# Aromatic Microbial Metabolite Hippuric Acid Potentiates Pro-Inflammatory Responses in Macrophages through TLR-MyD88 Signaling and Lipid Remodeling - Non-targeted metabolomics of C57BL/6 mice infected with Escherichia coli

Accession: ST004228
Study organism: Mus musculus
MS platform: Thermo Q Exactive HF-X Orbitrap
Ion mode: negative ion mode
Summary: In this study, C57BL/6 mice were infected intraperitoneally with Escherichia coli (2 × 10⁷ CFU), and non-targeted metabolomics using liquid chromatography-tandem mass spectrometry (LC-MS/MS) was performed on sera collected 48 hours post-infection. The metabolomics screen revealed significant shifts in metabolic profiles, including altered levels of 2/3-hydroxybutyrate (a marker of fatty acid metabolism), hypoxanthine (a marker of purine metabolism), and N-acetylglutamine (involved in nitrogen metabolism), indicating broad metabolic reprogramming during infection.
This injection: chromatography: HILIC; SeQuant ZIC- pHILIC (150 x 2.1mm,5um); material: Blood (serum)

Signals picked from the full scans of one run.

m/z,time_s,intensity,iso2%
137.987,639,1.3e5,-
472.824,639,1.1e5,-
118.951,640,3.3e5,-
265.148,640,2.8e5,-
358.887,640,2.0e5,-
256.910,640,2.0e5,-
116.928,641,2.4e6,-
89.024,641,1.0e6,-
332.891,641,4.0e5,-
238.918,641,1.3e5,-
254.904,641,1.3e5,-
334.839,641,1.1e5,-
297.153,641,1.0e5,-
93.035,642,5.2e6,-
73.029,642,2.6e6,-
84.009,642,2.4e6,-
374.847,642,6.3e5,-
410.868,642,1.8e5,-
180.952,642,1.6e5,-
350.901,642,1.5e5,-
256.917,642,1.5e5,-
416.828,642,1.1e5,-
115.076,644,4.9e6,-
174.947,644,4.7e6,-
156.946,644,1.9e6,-
152.927,644,1.3e5,-
278.921,644,1.1e5,-
348.912,645,2.7e5,-
276.895,645,2.3e5,-
316.877,645,1.9e5,-
294.906,645,1.5e5,-
178.903,645,1.3e5,-
330.902,646,6.2e5,-
294.880,646,2.0e5,-
372.858,646,1.9e5,-
408.879,646,1.8e5,-
272.878,646,1.6e5,-
235.913,646,1.4e5,-
176.944,646,1.4e5,-
426.890,646,1.3e5,-
